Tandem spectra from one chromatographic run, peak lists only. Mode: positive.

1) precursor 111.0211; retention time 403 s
#m/z (Th)	relative abundance
79.001	9
79.019	9
87.004	100
88.005	31
90.008	12
96.010	46
97.011	17
98.014	10
99.014	52
100.015	13
105.995	4

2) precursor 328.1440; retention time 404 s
#m/z (Th)	relative abundance
131.008	10
135.010	8
149.017	10
151.884	9
196.877	10
197.103	10
202.986	8
208.099	8
229.992	8
245.132	9
248.917	7
254.979	7
261.973	8
268.119	15
282.993	10
287.136	9
297.997	8
298.131	42
310.998	7
312.137	9
319.211	8
328.141	100

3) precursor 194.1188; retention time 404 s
#m/z (Th)	relative abundance
89.060	7
120.044	5
122.017	9
133.085	7
134.966	5
135.047	12
135.916	9
140.959	9
149.010	6
149.061	8
153.978	13
154.124	8
158.988	8
170.944	11
174.957	7
179.999	8
194.119	100

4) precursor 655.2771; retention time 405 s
#m/z (Th)	relative abundance
190.032	6
210.113	6
287.170	6
301.989	6
317.007	7
350.829	7
355.870	6
426.945	6
448.936	7
458.928	8
460.506	6
485.005	6
502.757	7
516.915	7
524.518	9
569.127	8
583.242	10
596.263	18
598.156	8
602.687	6
605.452	6
655.275	100

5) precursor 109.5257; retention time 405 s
#m/z (Th)	relative abundance
79.018	30
81.057	25
87.004	100
87.995	36
96.006	38
97.008	65
98.017	27

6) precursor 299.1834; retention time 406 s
#m/z (Th)	relative abundance
116.973	11
167.085	13
192.982	20
205.067	13
212.106	6
213.035	10
215.169	9
218.065	8
221.011	8
228.998	11
250.024	10
255.997	11
259.010	7
270.084	21
279.233	5
279.983	17
280.962	9
281.972	8
283.260	12
285.058	7
288.152	10
299.182	100

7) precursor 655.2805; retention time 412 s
#m/z (Th)	relative abundance
129.103	9
157.139	11
177.114	9
258.164	14
269.965	7
272.915	7
320.124	7
327.852	7
395.136	7
439.154	7
446.673	11
460.748	9
489.437	7
500.586	7
521.260	8
521.554	9
561.199	7
564.037	7
589.043	7
596.262	24
624.049	16
655.280	100

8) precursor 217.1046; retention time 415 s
#m/z (Th)	relative abundance
81.036	9
98.000	17
110.035	12
117.042	8
131.975	7
133.923	7
136.931	8
139.008	4
149.044	9
155.049	9
159.009	10
159.066	7
174.945	6
177.007	8
192.919	9
193.019	7
194.031	3
196.080	10
202.026	7
206.874	14
215.102	6
217.105	100

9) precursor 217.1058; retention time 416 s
#m/z (Th)	relative abundance
98.974	20
109.046	10
131.966	7
133.926	11
134.960	8
134.993	5
135.918	6
152.979	7
157.811	5
168.099	10
186.114	12
190.064	7
191.026	10
193.968	7
194.996	11
203.031	9
207.141	9
217.104	100

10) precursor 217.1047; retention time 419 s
#m/z (Th)	relative abundance
118.076	12
133.976	12
134.885	5
148.001	10
166.015	12
170.993	14
174.934	8
176.989	6
179.076	8
181.122	10
182.040	9
187.131	8
192.960	8
204.104	9
206.057	8
217.104	100

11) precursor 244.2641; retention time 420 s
#m/z (Th)	relative abundance
113.097	11
124.087	9
144.995	12
150.972	9
158.974	8
162.999	8
175.039	6
175.114	9
184.978	8
185.083	14
185.960	5
224.105	10
227.105	10
244.264	100

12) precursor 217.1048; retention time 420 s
#m/z (Th)	relative abundance
90.950	8
98.979	6
130.965	7
133.932	15
135.968	9
138.961	7
144.992	11
158.995	6
167.980	9
170.133	7
176.065	15
178.034	7
182.879	6
185.071	7
192.979	8
193.018	7
195.238	9
198.119	6
202.085	7
203.101	8
213.968	7
217.104	100

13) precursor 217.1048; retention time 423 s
#m/z (Th)	relative abundance
100.991	6
133.930	15
135.925	9
140.997	5
151.031	7
153.935	9
157.012	12
166.023	9
173.082	11
176.095	9
176.976	11
179.996	6
182.108	10
184.014	9
192.990	11
193.034	9
194.002	9
195.002	10
200.024	9
207.030	9
207.104	11
217.106	100

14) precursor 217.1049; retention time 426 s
#m/z (Th)	relative abundance
98.972	9
133.928	17
135.931	15
140.045	8
151.935	9
153.938	9
172.098	12
174.954	29
176.006	6
176.119	7
176.915	13
181.023	11
181.080	13
191.967	11
193.032	11
206.121	7
215.096	14
217.104	100

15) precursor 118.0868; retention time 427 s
#m/z (Th)	relative abundance
110.975	6
118.086	100

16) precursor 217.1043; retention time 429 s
#m/z (Th)	relative abundance
105.043	9
115.116	10
116.003	5
133.992	6
134.964	8
134.981	8
135.926	9
151.932	7
159.009	16
173.029	11
174.980	9
175.956	10
176.031	6
193.010	10
193.971	9
194.971	11
211.984	8
213.002	11
217.105	100

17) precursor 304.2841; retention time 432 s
#m/z (Th)	relative abundance
111.114	15
113.062	28
115.080	11
122.082	34
174.994	12
182.122	21
192.881	11
197.013	12
202.014	13
212.010	20
221.115	21
228.118	17
230.068	13
236.866	17
243.100	36
243.166	11
261.099	11
262.884	25
263.014	14
263.887	14
265.988	13
304.287	100

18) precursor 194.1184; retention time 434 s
#m/z (Th)	relative abundance
98.974	10
105.032	12
115.004	11
121.983	11
123.113	9
135.005	12
135.043	45
136.048	15
162.016	12
170.972	11
186.071	10
188.954	6
194.119	100

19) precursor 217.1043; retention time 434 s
#m/z (Th)	relative abundance
97.992	5
133.107	7
133.969	6
134.926	10
140.014	7
150.963	6
156.921	8
157.059	11
158.999	18
162.032	9
176.956	7
177.094	8
184.121	7
192.019	11
193.008	12
193.963	7
194.119	12
195.005	7
200.023	8
217.106	100

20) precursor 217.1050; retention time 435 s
#m/z (Th)	relative abundance
74.936	12
100.994	9
105.054	11
107.047	11
111.117	18
118.075	10
123.029	12
134.885	9
134.929	9
139.861	10
139.998	14
141.000	9
143.047	9
159.011	16
159.972	8
174.958	9
175.957	11
188.968	9
196.006	11
213.975	8
215.090	9
217.105	100

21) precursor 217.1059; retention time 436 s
#m/z (Th)	relative abundance
97.993	22
115.961	9
130.995	10
132.952	7
133.083	11
134.968	12
135.997	7
147.080	12
151.011	8
155.001	7
155.065	8
158.014	7
165.010	17
167.110	9
174.960	22
176.110	8
181.029	10
185.049	9
185.077	12
194.976	13
211.026	7
217.104	100

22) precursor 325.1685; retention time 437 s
#m/z (Th)	relative abundance
84.049	26
87.079	26
114.053	25
130.051	26
143.052	24
148.042	24
156.978	24
162.023	31
179.054	41
201.169	25
233.185	27
263.975	26
267.108	23
268.980	28
271.015	25
285.090	27
285.300	24
295.078	23
305.215	27
308.094	100
310.103	26
322.952	23

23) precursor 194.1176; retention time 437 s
#m/z (Th)	relative abundance
131.002	10
133.031	6
135.047	29
137.037	7
147.039	11
149.008	12
151.947	7
153.948	6
154.034	6
160.004	7
166.978	4
168.948	8
171.040	12
173.987	8
175.041	7
194.119	100

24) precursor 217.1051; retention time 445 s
#m/z (Th)	relative abundance
90.977	8
98.979	16
116.986	11
133.927	8
143.067	7
153.939	10
174.001	7
176.026	9
176.973	8
177.007	6
177.028	8
191.247	12
192.997	17
197.045	8
197.107	8
199.172	8
204.054	6
204.132	10
217.104	100

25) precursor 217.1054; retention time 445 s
#m/z (Th)	relative abundance
98.980	7
115.011	9
126.969	6
132.970	14
136.965	7
150.977	6
158.006	8
161.054	10
167.928	7
174.990	6
181.139	9
193.017	11
197.012	5
204.055	10
217.106	100

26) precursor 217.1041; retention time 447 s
#m/z (Th)	relative abundance
76.918	14
124.997	6
133.965	9
134.885	8
137.990	15
151.143	8
172.991	8
177.018	9
178.159	11
217.107	100

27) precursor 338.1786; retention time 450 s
#m/z (Th)	relative abundance
76.026	14
95.084	15
106.072	12
116.016	11
117.071	15
148.040	17
149.124	12
170.024	11
211.950	11
243.005	19
246.033	11
250.977	13
289.887	17
312.204	13
313.283	13
318.654	15
318.922	12
319.115	12
319.287	11
326.217	12
330.666	19
338.176	100

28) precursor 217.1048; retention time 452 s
#m/z (Th)	relative abundance
85.029	6
97.991	12
98.971	5
116.988	9
129.074	6
131.006	7
133.929	11
134.926	4
148.060	7
153.933	6
154.150	5
155.013	6
165.091	8
175.962	5
175.992	5
188.993	5
191.178	4
192.985	5
193.901	8
196.082	7
206.088	9
217.104	100

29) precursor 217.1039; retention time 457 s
#m/z (Th)	relative abundance
80.947	6
115.945	7
126.049	6
135.925	6
152.002	8
153.942	7
174.967	13
177.006	6
186.083	9
192.916	10
192.961	7
193.002	8
193.023	10
193.923	4
193.999	7
194.987	13
195.097	6
195.998	5
196.985	4
200.076	7
211.020	8
217.103	100

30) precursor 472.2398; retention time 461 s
#m/z (Th)	relative abundance
84.046	9
104.108	9
109.063	6
144.019	5
162.021	11
179.050	28
184.072	100
185.074	8
222.797	5
308.032	7
308.091	26
313.275	8
343.192	5
347.197	6
361.092	5
364.049	6
433.236	6
461.684	6
463.239	27
463.740	14
469.315	23
470.316	13

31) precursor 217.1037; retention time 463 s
#m/z (Th)	relative abundance
116.970	8
134.967	9
139.996	5
151.940	7
155.106	8
172.937	5
174.980	17
176.035	8
177.005	8
187.101	11
193.114	9
193.942	8
194.983	15
212.995	6
213.921	12
217.102	100

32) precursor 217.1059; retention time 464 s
#m/z (Th)	relative abundance
83.021	8
98.977	16
111.117	8
118.964	8
133.930	18
135.005	9
145.103	10
151.945	7
158.013	7
174.978	8
175.114	8
175.917	13
177.966	6
193.015	11
195.020	9
200.022	7
213.929	9
217.105	100

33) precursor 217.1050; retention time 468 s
#m/z (Th)	relative abundance
133.930	21
152.975	7
155.973	7
174.956	7
175.958	6
176.979	7
192.956	7
192.997	6
196.120	9
205.046	5
209.134	4
217.107	100

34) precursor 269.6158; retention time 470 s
#m/z (Th)	relative abundance
96.091	24
118.921	80
124.987	24
135.007	24
135.077	28
136.933	79
154.943	100
169.987	33
186.005	27
190.955	38
192.959	39
210.053	25
210.958	25
227.084	34
232.072	23
236.090	65
244.051	25
244.931	25
246.154	27
248.097	40
255.164	30
265.953	31

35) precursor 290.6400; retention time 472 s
#m/z (Th)	relative abundance
101.061	26
118.077	32
136.076	41
136.932	26
162.948	57
169.041	38
172.951	27
180.961	31
215.013	41
229.922	27
234.986	33
237.987	29
243.055	35
249.916	31
250.915	34
253.811	33
255.061	29
267.002	60
276.063	27
279.981	41
282.141	100
289.092	41

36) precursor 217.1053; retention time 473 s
#m/z (Th)	relative abundance
81.070	7
86.943	9
131.002	6
133.929	31
135.928	9
149.023	9
155.979	10
157.007	8
176.947	6
177.004	10
186.028	9
193.004	7
193.990	10
201.022	9
217.103	100

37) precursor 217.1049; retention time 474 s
#m/z (Th)	relative abundance
82.946	6
84.092	7
90.946	6
104.986	6
125.989	5
132.960	6
134.965	9
135.924	5
150.009	4
151.944	5
152.976	5
158.016	12
169.877	3
174.958	7
174.988	7
176.956	4
177.011	4
193.028	6
198.120	6
198.183	3
204.053	7
217.105	100

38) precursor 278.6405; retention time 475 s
#m/z (Th)	relative abundance
88.040	28
95.084	100
104.109	29
107.019	33
157.032	44
158.963	33
162.880	44
162.947	36
172.124	28
174.096	32
192.912	90
192.960	38
193.015	47
195.236	36
225.915	31
237.225	26
241.091	36
247.139	38
255.998	50
256.959	32
257.106	35
267.133	29

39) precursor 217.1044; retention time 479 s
#m/z (Th)	relative abundance
95.086	7
134.961	4
135.928	5
151.939	6
153.936	4
174.960	6
177.030	8
189.094	5
192.915	7
194.960	5
195.087	8
199.164	5
210.979	4
217.104	100

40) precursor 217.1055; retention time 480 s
#m/z (Th)	relative abundance
98.977	9
121.003	9
133.937	23
135.920	9
148.007	12
166.019	16
174.992	8
176.950	6
181.063	13
186.088	12
217.104	100

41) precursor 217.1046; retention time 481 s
#m/z (Th)	relative abundance
133.930	11
140.007	6
151.003	5
151.944	5
154.159	4
157.008	7
157.976	6
174.901	13
175.085	6
194.987	5
195.116	6
199.019	7
200.203	6
202.011	5
203.097	8
211.017	5
217.106	100

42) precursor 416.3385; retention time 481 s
#m/z (Th)	relative abundance
85.026	18
88.042	13
119.088	54
120.090	15
133.068	21
190.168	14
206.931	11
227.018	15
255.848	13
267.131	14
307.916	11
314.843	17
324.989	13
331.054	14
331.916	16
345.744	16
350.118	13
384.017	12
392.962	15
409.150	15
414.378	11
416.341	100

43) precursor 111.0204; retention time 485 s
#m/z (Th)	relative abundance
77.998	29
79.000	18
82.998	19
83.997	17
87.005	100
87.068	7
88.005	36
90.006	14
96.011	48
97.010	48
99.014	46
100.012	70
106.016	56
109.018	14

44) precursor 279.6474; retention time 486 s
#m/z (Th)	relative abundance
79.053	14
118.921	21
124.997	16
136.931	21
166.060	22
173.925	13
178.043	14
179.002	15
183.933	16
184.076	23
189.007	16
190.921	15
192.959	12
210.918	18
232.124	12
240.099	100
242.148	17
244.955	16
263.960	14
270.154	17
273.980	21

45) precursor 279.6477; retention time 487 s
#m/z (Th)	relative abundance
88.037	24
136.926	50
150.080	27
154.945	40
168.991	24
174.899	44
184.072	79
192.932	24
192.972	23
196.960	21
197.917	27
197.978	22
201.020	22
205.073	22
210.920	29
210.966	28
216.921	25
228.977	29
239.084	25
240.100	100
240.941	24
241.098	24

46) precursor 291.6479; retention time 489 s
#m/z (Th)	relative abundance
93.073	63
124.999	74
136.928	94
138.091	43
149.901	76
151.015	52
166.060	39
166.097	28
185.075	56
195.052	39
218.925	44
233.082	72
238.159	65
240.111	100
249.181	33
251.048	43
262.008	43
267.877	57
267.948	52
268.985	43
270.117	94
290.143	56

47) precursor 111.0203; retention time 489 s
#m/z (Th)	relative abundance
79.000	20
87.005	77
88.010	26
90.010	43
97.011	100
98.967	17
99.014	60
100.010	57
100.945	16
101.024	23
106.016	67
108.016	20
109.021	57
111.021	27

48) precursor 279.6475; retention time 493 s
#m/z (Th)	relative abundance
86.099	21
104.107	48
112.991	35
118.921	21
125.001	29
135.924	21
136.929	21
154.944	35
162.945	17
167.042	19
175.922	16
184.072	100
192.956	23
208.001	17
210.945	17
210.967	59
225.111	17
228.976	40
240.026	21
240.098	23
254.993	23
271.147	37

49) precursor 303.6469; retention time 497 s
#m/z (Th)	relative abundance
88.042	29
91.053	39
93.037	23
104.110	18
113.059	14
124.997	18
136.929	29
140.031	20
146.105	14
154.941	20
162.947	14
166.065	16
180.002	19
184.074	69
186.134	14
195.074	17
212.235	100
256.005	20
294.118	14
295.120	15
296.054	17
297.101	16

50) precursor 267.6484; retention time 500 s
#m/z (Th)	relative abundance
86.096	12
95.082	8
99.989	7
112.989	8
118.921	17
135.005	9
136.061	8
139.146	6
154.940	10
166.065	9
175.024	7
184.073	60
185.074	8
198.968	20
225.972	6
240.099	100
241.101	9
245.075	6
246.092	6

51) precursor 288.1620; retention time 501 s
#m/z (Th)	relative abundance
97.072	34
116.985	19
124.999	29
166.064	24
166.098	39
177.972	29
184.073	79
192.958	24
215.141	25
236.979	18
240.100	100
241.102	41
246.868	19
247.887	23
267.866	24
268.156	55
276.723	21
276.862	31
276.884	28
277.119	20
277.155	88
286.273	29

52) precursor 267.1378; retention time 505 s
#m/z (Th)	relative abundance
118.924	9
136.931	100
141.031	6
154.944	25
156.891	6
172.951	15
187.002	9
190.965	12
192.960	23
206.108	6
210.965	21
211.101	11
228.977	29
239.989	6
246.873	9
246.987	7
247.119	8
247.995	8
256.127	23
257.088	7
264.813	9
265.131	16

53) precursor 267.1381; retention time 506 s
#m/z (Th)	relative abundance
81.069	28
85.101	27
95.084	26
112.990	28
136.929	100
149.030	54
154.940	79
157.107	41
162.947	42
172.950	41
174.947	47
184.075	76
190.971	32
192.958	37
198.974	39
210.968	40
214.961	26
228.979	77
254.997	28
255.822	28
256.125	44
256.150	37

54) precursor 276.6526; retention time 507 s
#m/z (Th)	relative abundance
83.085	34
95.085	52
109.100	89
118.922	40
121.020	63
150.905	40
151.150	66
153.162	42
154.943	37
159.058	55
170.932	58
209.941	48
210.920	39
210.971	92
213.931	40
228.010	47
239.233	66
240.247	76
256.023	44
271.986	100
272.968	44
274.008	44

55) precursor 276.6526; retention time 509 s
#m/z (Th)	relative abundance
82.904	28
83.086	31
151.053	28
162.947	34
165.025	100
167.036	39
184.074	64
196.928	42
202.877	49
205.031	32
211.963	41
214.940	49
220.936	35
224.107	34
231.927	50
235.110	31
237.989	70
240.099	49
258.015	61
259.009	30
273.001	30
275.139	34

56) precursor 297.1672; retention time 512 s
#m/z (Th)	relative abundance
81.067	56
85.101	53
97.101	65
109.100	49
153.939	80
179.022	51
180.964	47
206.923	44
209.012	65
213.893	49
221.232	53
232.907	58
236.006	65
240.103	71
248.005	60
252.887	45
253.222	58
256.005	100
272.995	56
284.015	85
286.002	47
286.170	67

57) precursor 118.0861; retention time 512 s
#m/z (Th)	relative abundance
76.931	15
118.086	100

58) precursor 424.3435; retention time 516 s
#m/z (Th)	relative abundance
85.030	12
97.025	3
162.945	3
163.152	3
173.091	3
177.159	3
258.024	3
262.839	3
265.127	3
266.208	3
301.244	3
303.201	3
307.208	6
316.007	4
331.759	3
332.214	3
356.004	3
357.149	3
363.197	3
379.245	3
391.220	3
424.343	100

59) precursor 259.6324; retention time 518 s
#m/z (Th)	relative abundance
118.921	42
130.088	14
131.003	17
136.932	100
137.126	14
139.037	17
140.003	17
154.944	66
161.961	15
175.950	21
177.019	16
190.964	28
192.957	68
194.980	23
197.982	16
210.941	17
213.993	22
216.922	17
227.135	26
228.978	77
241.102	17
254.002	18

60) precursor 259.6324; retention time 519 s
#m/z (Th)	relative abundance
84.006	18
85.880	26
116.995	18
118.919	68
130.085	23
136.929	100
140.999	22
154.947	72
162.948	26
168.055	28
172.956	40
184.077	39
187.096	19
194.031	28
195.003	18
210.965	53
217.841	20
228.978	29
235.889	20
235.955	20
239.123	17
248.134	29

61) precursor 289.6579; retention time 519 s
#m/z (Th)	relative abundance
97.102	27
104.104	36
109.099	33
112.988	27
149.130	30
151.065	26
161.986	30
184.075	52
213.939	24
214.936	24
219.068	29
237.995	53
240.013	26
240.097	100
245.160	31
247.123	27
255.109	27
262.926	24
265.254	64
268.999	28
269.024	24
281.156	41

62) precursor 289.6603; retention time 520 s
#m/z (Th)	relative abundance
86.095	18
104.104	34
124.999	26
170.036	18
178.918	16
184.040	15
184.074	49
188.928	16
196.952	15
206.048	14
206.928	14
208.951	15
214.943	22
240.100	100
242.154	15
247.239	16
256.002	42
266.264	19
269.970	17
280.132	18
281.168	14
284.035	16

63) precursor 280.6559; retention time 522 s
#m/z (Th)	relative abundance
83.086	13
104.108	25
112.990	34
124.999	16
131.002	19
136.931	42
149.012	16
154.940	22
162.951	27
174.902	16
181.086	15
181.970	16
184.073	100
192.957	25
198.968	19
205.971	14
219.012	14
246.995	14
256.002	15
260.125	15
273.003	19
279.118	25

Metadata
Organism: Mus musculus
MS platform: maXis
Sample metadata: health: autism spectrum disorder model
Project: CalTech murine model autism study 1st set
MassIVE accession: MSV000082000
